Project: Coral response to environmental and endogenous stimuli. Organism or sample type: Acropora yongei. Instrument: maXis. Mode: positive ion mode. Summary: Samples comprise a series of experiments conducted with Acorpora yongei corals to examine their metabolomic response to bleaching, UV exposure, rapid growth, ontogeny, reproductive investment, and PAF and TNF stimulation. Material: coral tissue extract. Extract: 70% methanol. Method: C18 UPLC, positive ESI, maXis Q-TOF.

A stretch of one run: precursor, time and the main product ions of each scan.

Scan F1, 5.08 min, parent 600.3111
#	Peak m/z	Intensity
1	104.1079	27
2	111.0759	20
3	133.1050	20
4	137.0579	17
5	175.1125	20
6	184.0742	100
7	193.1214	17
8	195.1011	17
9	239.1240	17
10	283.1166	16
11	293.1697	21
12	295.1665	17
13	305.1199	17
14	306.2055	17
15	338.1812	18
16	387.1924	19
17	401.3027	19
18	408.8045	17
19	427.2231	18
20	508.7060	17
21	514.3187	21
22	598.3668	17

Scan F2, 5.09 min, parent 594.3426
#	Peak m/z	Intensity
1	104.1059	100
2	105.1154	33
3	123.0441	31
4	132.1060	35
5	137.1000	27
6	177.0934	31
7	194.1269	31
8	205.1628	31
9	214.0743	29
10	257.9550	33
11	269.1035	34
12	276.0889	29
13	305.2244	34
14	306.1362	29
15	333.2081	29
16	337.1576	31
17	345.1487	28
18	351.1792	27
19	365.9050	38
20	391.1976	30
21	423.2471	27
22	500.9888	32

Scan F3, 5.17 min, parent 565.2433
#	Peak m/z	Intensity
1	205.1457	16
2	215.0451	17
3	223.9221	20
4	258.1853	16
5	333.9097	20
6	338.1305	18
7	364.1903	17
8	365.1594	17
9	369.1863	17
10	371.1276	17
11	375.1932	18
12	394.9144	16
13	404.2229	18
14	426.8372	18
15	439.1574	100
16	439.2444	19
17	441.1784	60
18	478.1589	16
19	502.1968	16
20	503.8260	19
21	528.2184	16
22	547.2448	16

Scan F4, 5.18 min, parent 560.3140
#	Peak m/z	Intensity
1	104.1076	12
2	137.0930	12
3	161.0919	11
4	184.0743	100
5	185.0790	10
6	185.1332	15
7	186.0821	10
8	221.0043	9
9	253.1449	11
10	297.0950	11
11	305.1378	12
12	339.3648	12
13	370.1812	10
14	385.2258	10
15	414.8550	10
16	417.2663	12
17	439.1485	10
18	498.4976	11
19	540.3151	15
20	540.3707	10
21	558.3387	11
22	560.3155	11

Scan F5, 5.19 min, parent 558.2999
#	Peak m/z	Intensity
1	104.1083	22
2	107.0936	9
3	124.9966	11
4	158.9670	10
5	170.0927	9
6	184.0754	100
7	185.0809	11
8	197.0790	9
9	199.0377	10
10	199.1396	9
11	223.0978	9
12	237.1618	10
13	258.1052	14
14	259.1101	9
15	263.1655	10
16	292.9076	11
17	293.1223	9
18	342.9559	12
19	380.9060	10
20	398.9464	13
21	540.3083	24
22	541.3618	9

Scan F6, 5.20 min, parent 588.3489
#	Peak m/z	Intensity
1	104.1069	13
2	107.9604	11
3	115.0820	10
4	124.9988	10
5	179.1465	10
6	184.0734	100
7	185.0846	10
8	186.0803	10
9	217.0868	11
10	241.0824	12
11	249.1740	12
12	290.2265	10
13	332.1335	10
14	349.1718	16
15	349.2610	11
16	405.2968	19
17	406.3001	10
18	419.3011	11
19	421.2023	10
20	465.3213	11
21	473.0460	12
22	571.3593	10

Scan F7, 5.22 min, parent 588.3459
#	Peak m/z	Intensity
1	124.9990	10
2	139.0786	10
3	179.1467	10
4	184.0747	100
5	185.0764	23
6	186.0764	12
7	195.0987	12
8	241.1136	12
9	252.1455	10
10	277.1351	10
11	281.1283	10
12	319.0810	10
13	331.1047	12
14	358.1505	13
15	392.2298	10
16	415.5081	11
17	435.1418	10
18	461.1242	12
19	471.8267	11
20	502.8127	11
21	526.3450	13
22	558.3343	13

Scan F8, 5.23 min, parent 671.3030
#	Peak m/z	Intensity
1	109.0653	50
2	221.1194	64
3	233.1242	44
4	237.1126	62
5	259.0844	48
6	269.1228	48
7	323.9370	45
8	326.2478	52
9	327.1291	47
10	344.1491	67
11	367.2230	50
12	368.0663	49
13	383.2008	61
14	419.1704	49
15	423.1934	57
16	471.7524	47
17	553.2334	45
18	580.7974	60
19	586.4948	50
20	651.3508	50
21	669.3093	100
22	669.4086	49

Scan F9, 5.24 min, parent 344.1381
#	Peak m/z	Intensity
1	97.0650	17
2	111.0424	23
3	131.0033	17
4	135.0546	17
5	143.0016	18
6	147.0323	23
7	156.0347	100
8	173.0330	23
9	191.0350	46
10	192.1547	20
11	196.0892	18
12	200.0496	21
13	209.1267	24
14	219.0531	20
15	228.0607	43
16	263.1214	95
17	264.1282	20
18	274.9820	20
19	289.1539	40
20	293.0487	38
21	293.0734	32
22	311.0641	26

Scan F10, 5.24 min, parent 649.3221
#	Peak m/z	Intensity
1	93.0698	20
2	121.1042	29
3	133.1088	22
4	135.1166	35
5	147.1146	20
6	163.0679	20
7	165.1713	23
8	177.1329	21
9	206.1939	21
10	214.1702	21
11	215.1825	47
12	233.1912	100
13	234.1901	25
14	307.2305	23
15	323.0708	22
16	323.1817	27
17	359.2240	26
18	373.8618	19
19	416.2460	20
20	476.5843	21
21	511.8608	21
22	515.2535	20

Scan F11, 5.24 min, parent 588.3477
#	Peak m/z	Intensity
1	169.0120	18
2	173.0146	16
3	184.0755	100
4	185.0788	20
5	186.0792	30
6	191.0913	21
7	198.0505	16
8	199.1442	17
9	290.2195	17
10	307.1466	20
11	317.1704	15
12	357.1186	22
13	363.9961	18
14	383.2008	16
15	389.1923	16
16	389.2316	18
17	395.1710	19
18	413.0325	19
19	473.0976	15
20	485.2674	25
21	503.2824	18
22	525.2032	16

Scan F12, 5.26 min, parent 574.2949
#	Peak m/z	Intensity
1	104.1058	9
2	130.0528	10
3	138.0638	10
4	184.0741	100
5	185.0732	12
6	195.1066	10
7	218.9200	10
8	224.1123	9
9	256.0627	9
10	285.1326	10
11	305.2241	9
12	340.1418	9
13	367.1759	15
14	373.9424	9
15	389.1646	9
16	401.1431	8
17	408.1849	12
18	412.9391	10
19	431.2141	9
20	448.2083	13
21	450.2157	9
22	481.2789	10
